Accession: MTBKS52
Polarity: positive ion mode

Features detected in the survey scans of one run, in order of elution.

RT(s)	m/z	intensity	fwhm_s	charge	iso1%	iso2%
96	130.053	3.7e1	6	-	-	-
96	193.933	9.1e0	3	-	-	-
96	277.020	7.1e0	4	-	-	-
97	143.963	1.4e1	4	-	-	-
97	361.968	6.1e0	3	-	-	-
97	155.008	2.5e1	6	-	-	-
98	170.085	1.6e1	3	-	-	-
98	129.024	1.1e1	2	-	-	-
98	120.069	4.1e0	6	-	-	-
98	148.066	6.7e0	3	-	-	-
98	212.969	5.4e0	2	-	-	-
99	102.096	1.7e1	9	-	-	-
99	229.161	1.5e1	7	-	-	-
99	130.973	1.9e1	19	-	-	-
100	112.968	5.1e0	7	-	-	-
100	124.054	2.5e1	4	-	-	-
100	332.136	1.0e1	5	-	-	-
101	182.089	1.6e1	7	-	-	-
101	127.045	1.4e1	6	-	-	-
101	157.020	8.1e0	3	-	-	-
101	159.976	4.6e0	5	-	-	-
101	128.044	4.1e0	2	-	-	-
101	158.970	3.0e1	5	-	-	-
101	107.077	6.1e0	3	-	-	-
101	115.042	6.1e0	3	-	-	-
101	102.949	4.1e0	5	-	-	-
102	174.038	5.1e0	7	-	-	-
102	193.932	8.1e0	7	-	-	-
103	121.072	1.9e1	9	-	-	-
104	514.133	1.7e1	4	-	-	-
104	104.111	7.1e0	5	-	-	-
104	275.990	7.1e0	5	-	-	-
105	128.956	2.2e1	6	-	-	-
105	101.973	8.1e0	4	-	-	-
105	152.064	6.1e0	4	-	-	-
105	113.967	3.8e1	5	-	-	-
106	139.968	8.1e0	6	-	-	-
106	391.016	4.1e0	4	-	-	-
107	149.963	4.1e0	5	-	-	-
108	155.011	2.7e1	4	-	-	-
108	148.063	1.1e1	7	-	-	-
108	281.061	7.8e0	3	-	-	-
108	146.949	4.1e0	2	-	-	-
108	202.946	4.1e0	4	-	-	-
109	323.098	3.6e1	3	-	-	-
109	117.941	1.3e1	4	-	-	-
109	515.128	1.1e1	3	-	-	-
109	323.604	7.1e0	5	-	-	-
109	514.139	3.7e1	3	-	-	-
109	644.166	1.7e1	3	-	-	-
109	114.975	8.1e0	3	-	-	-
109	409.120	7.5e0	2	-	-	-
109	189.042	7.1e0	6	-	-	-
109	386.114	4.1e0	6	-	-	-
110	330.069	4.0e1	3	-	-	-
110	127.046	6.1e0	5	-	-	-
110	153.079	4.1e0	3	-	-	-
110	102.134	7.1e0	3	-	-	-
111	130.968	1.3e1	6	-	-	-
111	185.955	1.0e1	3	-	-	-
111	158.969	3.0e1	6	-	-	-
111	143.962	1.2e1	8	-	-	-
111	142.968	6.1e0	4	-	-	-
112	229.163	4.3e1	6	-	-	-
112	129.024	8.1e0	2	-	-	-
112	140.963	5.1e0	6	-	-	-
112	217.124	5.1e0	5	-	-	-
113	102.095	2.0e1	8	-	-	-
113	275.577	1.5e1	3	-	-	-
113	231.055	4.1e0	3	-	-	-
113	119.051	3.1e1	2	-	-	-
113	538.139	2.7e1	5	-	-	-
113	219.135	2.3e1	4	-	-	-
113	308.585	1.4e1	4	-	-	-
114	269.169	3.6e1	3	-	-	-
114	666.087	3.1e1	4	-	-	-
114	538.129	2.4e1	5	-	-	-
114	213.989	3.8e1	3	-	-	-
114	159.037	1.1e1	3	-	-	-
115	241.165	3.2e1	4	-	-	-
115	232.010	1.7e1	4	-	-	-
115	322.591	9.1e0	4	-	-	-
115	112.965	5.1e0	5	-	-	-
115	308.593	8.1e0	2	-	-	-
116	128.954	1.6e1	3	-	-	-
116	115.968	8.1e0	8	-	-	-
117	205.042	3.7e1	8	-	-	-
117	169.018	3.4e1	5	-	-	-
117	322.093	1.0e1	5	-	-	-
119	102.098	1.6e1	13	-	-	-
120	229.165	2.6e1	5	-	-	-
120	241.165	2.6e1	7	-	-	-
121	165.056	8.0e0	4	-	-	-
122	281.056	5.1e0	3	-	-	-
123	613.182	1.2e1	5	-	-	-
124	103.097	5.1e0	4	-	-	-
125	130.975	2.8e1	10	-	-	-
126	102.096	1.8e1	4	-	-	-
126	183.984	3.9e0	5	-	-	-
126	107.078	6.1e0	4	-	-	-
128	158.969	4.3e1	18	-	-	-
128	334.168	4.1e1	2	-	-	-
128	155.007	2.8e1	5	-	-	-
128	158.011	6.1e0	8	-	-	-
129	185.959	8.1e0	3	-	-	-
129	100.511	6.1e0	3	-	-	-
130	123.047	6.1e0	4	-	-	-
130	112.962	8.1e0	6	-	-	-
130	102.017	4.1e0	5	-	-	-
131	110.016	4.1e0	5	-	-	-
131	139.030	8.0e0	6	-	-	-
131	117.933	5.1e0	6	-	-	-
132	568.151	3.5e1	4	-	-	-
133	112.019	6.1e0	5	-	-	-
134	121.126	4.4e0	4	-	-	-
134	149.956	7.1e0	5	-	-	-
135	269.127	9.1e0	4	-	-	-
136	130.971	3.2e1	13	-	-	-
136	155.011	2.9e1	4	-	-	-
136	115.972	1.1e1	6	-	-	-
137	297.974	4.8e0	4	-	-	-
139	140.052	9.1e0	3	-	-	-
139	153.016	4.1e0	5	-	-	-
139	109.029	5.1e0	5	-	-	-
140	107.075	4.6e0	7	-	-	-
141	185.989	2.0e1	13	-	-	-
141	102.098	1.7e1	2	-	-	-
141	286.159	8.1e0	5	-	-	-
141	195.925	4.1e0	3	-	-	-
141	125.973	4.1e0	6	-	-	-
141	111.023	1.4e1	10	-	-	-
141	145.936	1.0e1	3	-	-	-
143	348.180	4.1e0	3	-	-	-
143	115.963	1.1e1	5	-	-	-
143	157.022	3.6e0	3	-	-	-
144	217.163	2.8e1	3	-	-	-
144	112.020	6.1e0	6	-	-	-
144	102.018	5.1e0	5	-	-	-
144	190.153	4.1e0	3	-	-	-
145	155.009	3.0e1	15	-	-	-
145	142.970	8.1e0	4	-	-	-
146	111.023	1.4e1	10	-	-	-
146	114.975	8.7e0	8	-	-	-
146	107.071	6.1e0	4	-	-	-
146	103.075	3.1e0	2	-	-	-
146	115.968	1.0e1	3	-	-	-
146	139.970	8.5e0	4	-	-	-
147	215.140	7.1e0	4	-	-	-
148	117.963	6.1e0	4	-	-	-
148	126.977	3.9e0	4	-	-	-
150	130.972	3.2e1	6	-	-	-
150	140.959	6.1e0	5	-	-	-
150	102.957	6.1e0	5	-	-	-
151	219.972	3.7e1	3	-	-	-
151	171.152	5.1e0	4	-	-	-
153	130.061	5.1e0	3	-	-	-
153	149.066	4.1e1	4	-	-	-
154	107.056	1.5e1	3	-	-	-
154	745.382	8.1e0	3	-	-	-
154	186.966	2.0e1	8	-	-	-
154	318.173	4.1e0	3	-	-	-
155	155.009	3.1e1	6	-	-	-
156	137.067	1.6e1	4	-	-	-
156	171.996	5.1e0	6	-	-	-
156	434.169	2.8e1	4	-	-	-
157	143.971	7.3e0	4	-	-	-
157	117.934	6.1e0	4	-	-	-
157	130.969	2.8e1	7	-	-	-
157	139.027	9.1e0	8	-	-	-
158	185.995	1.4e1	6	-	-	-
158	102.017	4.1e0	7	-	-	-
158	139.967	1.0e1	3	-	-	-
158	110.023	8.6e0	3	-	-	-
159	384.026	2.0e1	3	-	-	-
159	169.057	2.0e1	2	-	-	-
159	112.023	9.1e0	4	-	-	-
160	158.965	4.1e1	6	-	-	-
161	115.972	8.1e0	5	-	-	-
161	156.975	5.1e0	4	-	-	-
162	130.012	5.1e0	4	-	-	-
162	145.939	9.3e0	6	-	-	-
163	107.074	6.1e0	7	-	-	-
163	149.030	4.1e0	4	-	-	-
163	308.100	2.7e1	3	-	-	-
164	173.130	1.4e1	4	-	-	-
165	102.096	2.9e1	19	-	-	-
165	186.975	1.8e1	2	-	-	-
165	110.022	7.0e0	5	-	-	-
166	102.020	7.1e0	4	-	-	-
167	156.970	7.1e0	2	-	-	-
168	159.032	1.2e1	3	-	-	-
168	115.969	7.8e0	7	-	-	-
168	155.009	2.9e1	5	-	-	-
169	128.958	4.1e1	11	-	-	-
169	126.963	4.1e0	5	-	-	-
170	111.025	2.3e1	8	-	-	-
170	166.093	5.1e0	6	-	-	-
171	130.973	2.7e1	9	-	-	-
171	259.053	2.0e1	3	-	-	-
171	143.966	1.0e1	5	-	-	-
